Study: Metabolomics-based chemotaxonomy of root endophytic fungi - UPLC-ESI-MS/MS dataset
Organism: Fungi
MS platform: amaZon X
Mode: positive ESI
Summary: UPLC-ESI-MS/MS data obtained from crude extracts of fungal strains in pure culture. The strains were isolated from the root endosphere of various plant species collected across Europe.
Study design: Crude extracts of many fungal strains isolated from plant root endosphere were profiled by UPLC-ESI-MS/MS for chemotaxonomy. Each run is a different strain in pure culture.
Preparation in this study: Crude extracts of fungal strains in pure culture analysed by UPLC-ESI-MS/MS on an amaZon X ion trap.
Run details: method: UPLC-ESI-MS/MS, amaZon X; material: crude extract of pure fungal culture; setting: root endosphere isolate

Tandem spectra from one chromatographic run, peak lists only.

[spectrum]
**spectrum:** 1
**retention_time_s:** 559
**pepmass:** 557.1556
| m/z | RelativeIntensity % |
| :--- | :--- |
| 539.033 | 100 |
| 525.038 | 39 |
| 525.994 | 33 |
| 539.987 | 31 |
| 527.014 | 10 |
| 555.214 | 7 |
| 513.097 | 6 |
| 540.988 | 4 |

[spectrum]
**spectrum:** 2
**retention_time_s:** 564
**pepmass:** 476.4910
| m/z | RelativeIntensity % |
| :--- | :--- |
| 202.002 | 100 |
| 257.183 | 19 |
| 202.995 | 16 |
| 275.164 | 12 |
| 160.017 | 8 |
| 147.995 | 7 |
| 458.269 | 6 |
| 276.198 | 4 |

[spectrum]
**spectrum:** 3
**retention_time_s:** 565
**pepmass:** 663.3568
| m/z | RelativeIntensity % |
| :--- | :--- |
| 587.067 | 100 |
| 645.073 | 47 |
| 585.057 | 38 |
| 588.057 | 33 |
| 511.066 | 25 |
| 644.072 | 22 |
| 613.032 | 22 |
| 586.068 | 15 |
| 255.017 | 14 |
| 509.077 | 12 |
| 569.080 | 12 |
| 614.010 | 11 |
| 646.083 | 10 |
| 589.079 | 9 |

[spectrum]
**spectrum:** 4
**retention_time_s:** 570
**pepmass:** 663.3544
| m/z | RelativeIntensity % |
| :--- | :--- |
| 587.069 | 100 |
| 585.074 | 47 |
| 645.066 | 39 |
| 511.128 | 31 |
| 588.079 | 26 |
| 613.003 | 19 |
| 509.090 | 16 |
| 586.074 | 15 |
| 255.025 | 14 |
| 644.066 | 11 |
| 646.107 | 10 |
| 569.041 | 10 |
| 375.197 | 9 |
| 512.093 | 7 |

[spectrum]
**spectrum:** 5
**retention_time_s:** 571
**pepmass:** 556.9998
| m/z | RelativeIntensity % |
| :--- | :--- |
| 539.017 | 100 |
| 555.208 | 45 |
| 526.022 | 40 |
| 525.016 | 36 |
| 540.038 | 32 |
| 527.019 | 12 |
| 541.032 | 8 |
| 513.064 | 7 |

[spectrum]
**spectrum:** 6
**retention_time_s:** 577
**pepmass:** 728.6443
| m/z | RelativeIntensity % |
| :--- | :--- |
| 400.150 | 100 |
| 454.137 | 73 |
| 442.147 | 40 |
| 455.119 | 34 |
| 476.224 | 28 |
| 401.124 | 21 |
| 709.351 | 13 |
| 201.990 | 13 |
| 477.245 | 12 |
| 443.156 | 9 |
| 257.207 | 7 |
| 710.217 | 5 |
| 643.318 | 5 |

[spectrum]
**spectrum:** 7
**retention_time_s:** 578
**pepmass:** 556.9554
| m/z | RelativeIntensity % |
| :--- | :--- |
| 539.018 | 100 |
| 555.225 | 84 |
| 526.035 | 42 |
| 525.017 | 37 |
| 540.018 | 30 |
| 527.016 | 11 |
| 541.010 | 9 |
| 513.065 | 8 |
| 528.988 | 6 |
| 511.216 | 5 |

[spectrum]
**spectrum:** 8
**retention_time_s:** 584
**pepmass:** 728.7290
| m/z | RelativeIntensity % |
| :--- | :--- |
| 400.169 | 100 |
| 454.158 | 73 |
| 442.120 | 48 |
| 476.279 | 33 |
| 401.130 | 20 |
| 709.310 | 18 |
| 202.030 | 16 |
| 455.115 | 12 |
| 477.268 | 9 |
| 643.286 | 9 |
| 710.314 | 6 |
| 402.208 | 5 |
| 629.359 | 5 |
| 257.185 | 4 |

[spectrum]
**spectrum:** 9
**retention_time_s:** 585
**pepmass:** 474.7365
| m/z | RelativeIntensity % |
| :--- | :--- |
| 202.015 | 100 |
| 353.154 | 69 |
| 354.125 | 22 |
| 273.172 | 12 |
| 148.019 | 11 |
| 160.021 | 8 |
| 335.183 | 8 |
| 173.115 | 7 |
| 268.080 | 7 |
| 199.107 | 7 |
| 255.155 | 6 |
| 149.084 | 6 |
| 185.086 | 6 |
| 203.995 | 6 |

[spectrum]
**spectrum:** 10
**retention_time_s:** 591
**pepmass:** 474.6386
| m/z | RelativeIntensity % |
| :--- | :--- |
| 201.992 | 100 |
| 353.136 | 35 |
| 458.310 | 16 |
| 354.146 | 14 |
| 160.058 | 13 |
| 257.243 | 11 |
| 455.175 | 10 |
| 273.135 | 10 |
| 270.075 | 8 |
| 203.006 | 7 |
| 255.119 | 7 |
| 457.247 | 7 |
| 335.160 | 7 |
| 275.149 | 7 |

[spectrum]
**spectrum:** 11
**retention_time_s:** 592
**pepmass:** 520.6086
| m/z | RelativeIntensity % |
| :--- | :--- |
| 502.337 | 100 |
| 184.037 | 38 |
| 503.264 | 24 |
| 385.084 | 22 |
| 453.195 | 14 |
| 254.043 | 11 |
| 383.091 | 10 |
| 198.050 | 10 |
| 504.248 | 9 |
| 397.113 | 9 |
| 386.125 | 7 |
| 501.091 | 4 |

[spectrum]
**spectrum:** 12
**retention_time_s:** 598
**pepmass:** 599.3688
| m/z | RelativeIntensity % |
| :--- | :--- |
| 450.186 | 100 |
| 555.205 | 76 |
| 449.167 | 47 |
| 581.073 | 26 |
| 467.200 | 25 |
| 511.281 | 22 |
| 597.202 | 20 |
| 537.283 | 20 |
| 583.169 | 19 |
| 549.138 | 18 |
| 514.152 | 18 |
| 570.093 | 17 |
| 580.199 | 15 |
| 349.026 | 14 |

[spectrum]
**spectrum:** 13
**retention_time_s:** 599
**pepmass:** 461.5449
| m/z | RelativeIntensity % |
| :--- | :--- |
| 305.113 | 100 |
| 445.192 | 90 |
| 255.116 | 31 |
| 202.024 | 30 |
| 310.078 | 15 |
| 378.096 | 15 |
| 306.083 | 13 |
| 259.241 | 13 |
| 261.070 | 13 |
| 304.051 | 12 |
| 202.989 | 8 |
| 446.205 | 8 |
| 442.259 | 7 |
| 443.207 | 7 |

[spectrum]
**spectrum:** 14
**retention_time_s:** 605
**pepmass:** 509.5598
| m/z | RelativeIntensity % |
| :--- | :--- |
| 441.197 | 100 |
| 453.169 | 57 |
| 385.128 | 39 |
| 442.193 | 27 |
| 198.093 | 26 |
| 373.148 | 23 |
| 454.172 | 19 |
| 386.175 | 11 |
| 266.159 | 9 |
| 374.141 | 8 |
| 397.157 | 6 |
| 199.132 | 5 |

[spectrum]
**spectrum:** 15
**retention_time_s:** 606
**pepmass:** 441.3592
| m/z | RelativeIntensity % |
| :--- | :--- |
| 385.112 | 100 |
| 373.124 | 81 |
| 198.121 | 69 |
| 386.093 | 19 |
| 374.125 | 15 |
| 199.129 | 12 |
| 242.054 | 9 |
| 254.051 | 7 |
| 144.062 | 6 |
| 310.147 | 5 |
| 424.165 | 5 |

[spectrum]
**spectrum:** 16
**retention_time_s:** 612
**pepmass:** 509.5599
| m/z | RelativeIntensity % |
| :--- | :--- |
| 441.207 | 100 |
| 453.175 | 60 |
| 385.145 | 39 |
| 442.158 | 26 |
| 198.112 | 25 |
| 454.149 | 21 |
| 373.142 | 20 |
| 386.118 | 12 |
| 397.141 | 7 |
| 374.135 | 6 |
| 266.188 | 4 |
| 322.149 | 4 |
| 199.138 | 4 |

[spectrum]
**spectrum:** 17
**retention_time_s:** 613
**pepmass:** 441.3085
| m/z | RelativeIntensity % |
| :--- | :--- |
| 385.088 | 100 |
| 373.105 | 72 |
| 198.107 | 67 |
| 374.103 | 17 |
| 386.089 | 12 |
| 199.114 | 10 |
| 424.232 | 9 |
| 242.011 | 9 |
| 238.069 | 6 |
| 254.033 | 6 |
| 432.133 | 4 |

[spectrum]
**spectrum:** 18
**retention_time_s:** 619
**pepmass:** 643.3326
| m/z | RelativeIntensity % |
| :--- | :--- |
| 599.186 | 100 |
| 196.077 | 78 |
| 625.180 | 65 |
| 626.257 | 53 |
| 511.230 | 51 |
| 197.050 | 40 |
| 532.896 | 38 |
| 600.183 | 34 |
| 623.256 | 31 |
| 624.143 | 30 |
| 556.226 | 26 |
| 537.159 | 25 |
| 428.294 | 25 |
| 627.366 | 25 |

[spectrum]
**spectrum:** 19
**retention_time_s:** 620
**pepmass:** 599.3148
| m/z | RelativeIntensity % |
| :--- | :--- |
| 555.215 | 100 |
| 301.136 | 54 |
| 511.169 | 51 |
| 512.167 | 49 |
| 581.190 | 46 |
| 541.235 | 45 |
| 554.993 | 39 |
| 597.305 | 37 |
| 467.136 | 34 |
| 556.144 | 30 |
| 449.225 | 27 |
| 536.028 | 26 |
| 517.171 | 25 |
| 583.426 | 23 |

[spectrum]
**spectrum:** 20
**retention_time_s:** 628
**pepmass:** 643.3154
| m/z | RelativeIntensity % |
| :--- | :--- |
| 435.153 | 100 |
| 485.122 | 90 |
| 599.234 | 63 |
| 624.188 | 27 |
| 556.195 | 24 |
| 196.053 | 24 |
| 625.052 | 24 |
| 197.115 | 21 |
| 511.211 | 18 |
| 600.231 | 18 |
| 423.222 | 17 |
| 555.287 | 17 |
| 361.134 | 16 |
| 557.217 | 16 |

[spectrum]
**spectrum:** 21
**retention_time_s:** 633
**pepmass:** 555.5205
| m/z | RelativeIntensity % |
| :--- | :--- |
| 539.015 | 100 |
| 524.996 | 41 |
| 525.999 | 30 |
| 429.310 | 29 |
| 537.078 | 7 |
| 511.104 | 6 |
| 513.047 | 6 |
| 536.255 | 5 |
| 430.294 | 4 |

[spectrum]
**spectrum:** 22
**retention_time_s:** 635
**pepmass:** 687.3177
| m/z | RelativeIntensity % |
| :--- | :--- |
| 640.337 | 100 |
| 668.335 | 78 |
| 643.261 | 70 |
| 600.166 | 66 |
| 669.341 | 52 |
| 685.404 | 46 |
| 641.316 | 41 |
| 625.339 | 38 |
| 467.166 | 34 |
| 667.465 | 29 |
| 375.362 | 27 |
| 581.307 | 27 |
| 317.038 | 26 |
| 536.241 | 26 |

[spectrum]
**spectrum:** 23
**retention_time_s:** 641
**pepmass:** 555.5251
| m/z | RelativeIntensity % |
| :--- | :--- |
| 539.022 | 100 |
| 524.999 | 54 |
| 526.041 | 29 |
| 511.041 | 8 |
| 537.308 | 7 |
| 429.289 | 5 |
| 483.031 | 4 |
| 513.056 | 4 |
| 545.678 | 4 |
| 540.059 | 4 |
| 510.204 | 4 |

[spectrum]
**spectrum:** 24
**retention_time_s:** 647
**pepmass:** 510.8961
| m/z | RelativeIntensity % |
| :--- | :--- |
| 441.165 | 100 |
| 377.291 | 99 |
| 453.169 | 55 |
| 385.109 | 44 |
| 442.138 | 31 |
| 378.295 | 29 |
| 198.130 | 28 |
| 454.166 | 19 |
| 373.122 | 18 |
| 493.320 | 11 |
| 386.121 | 11 |
| 374.154 | 7 |
| 455.188 | 7 |
| 266.126 | 7 |

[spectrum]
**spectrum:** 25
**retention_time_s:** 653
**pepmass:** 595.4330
| m/z | RelativeIntensity % |
| :--- | :--- |
| 577.223 | 100 |
| 509.256 | 96 |
| 469.193 | 78 |
| 331.168 | 34 |
| 510.179 | 28 |
| 578.232 | 27 |
| 243.097 | 17 |
| 375.190 | 16 |
| 470.241 | 12 |
| 511.214 | 11 |
| 287.085 | 10 |
| 523.222 | 10 |
| 199.020 | 10 |
| 576.423 | 8 |

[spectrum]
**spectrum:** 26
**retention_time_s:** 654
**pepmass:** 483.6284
| m/z | RelativeIntensity % |
| :--- | :--- |
| 217.121 | 100 |
| 353.149 | 79 |
| 371.153 | 53 |
| 251.134 | 48 |
| 313.246 | 46 |
| 139.021 | 30 |
| 277.173 | 29 |
| 241.035 | 17 |
| 354.118 | 17 |
| 359.140 | 17 |
| 218.137 | 16 |
| 335.135 | 16 |
| 233.167 | 14 |
| 306.949 | 13 |

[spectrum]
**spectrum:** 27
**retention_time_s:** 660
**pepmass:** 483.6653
| m/z | RelativeIntensity % |
| :--- | :--- |
| 465.272 | 100 |
| 313.257 | 34 |
| 353.181 | 29 |
| 217.158 | 29 |
| 371.137 | 28 |
| 466.276 | 28 |
| 439.226 | 19 |
| 251.148 | 18 |
| 277.159 | 13 |
| 359.115 | 10 |
| 139.042 | 10 |
| 291.176 | 7 |
| 354.206 | 7 |
| 314.275 | 6 |

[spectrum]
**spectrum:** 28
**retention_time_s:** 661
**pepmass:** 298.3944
| m/z | RelativeIntensity % |
| :--- | :--- |
| 180.004 | 100 |
| 279.962 | 91 |
| 279.139 | 71 |
| 278.154 | 42 |
| 241.174 | 41 |
| 282.084 | 38 |
| 279.707 | 36 |
| 211.147 | 35 |
| 263.223 | 31 |
| 233.139 | 26 |
| 187.084 | 25 |
| 180.945 | 20 |
| 159.022 | 19 |
| 219.116 | 17 |

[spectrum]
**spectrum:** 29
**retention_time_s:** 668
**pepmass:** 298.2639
| m/z | RelativeIntensity % |
| :--- | :--- |
| 280.026 | 100 |
| 279.107 | 45 |
| 268.210 | 43 |
| 205.178 | 26 |
| 254.275 | 25 |
| 132.960 | 25 |
| 292.022 | 24 |
| 238.959 | 23 |
| 216.148 | 23 |
| 161.022 | 23 |
| 183.116 | 22 |
| 263.107 | 22 |
| 282.286 | 21 |
| 180.211 | 20 |

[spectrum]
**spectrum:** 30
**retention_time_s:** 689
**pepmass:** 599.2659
| m/z | RelativeIntensity % |
| :--- | :--- |
| 415.161 | 100 |
| 555.117 | 91 |
| 580.406 | 77 |
| 482.898 | 75 |
| 553.206 | 75 |
| 581.960 | 63 |
| 552.626 | 61 |
| 303.147 | 45 |
| 583.326 | 43 |
| 270.933 | 41 |
| 560.147 | 40 |
| 401.178 | 39 |
| 588.726 | 37 |
| 563.239 | 36 |
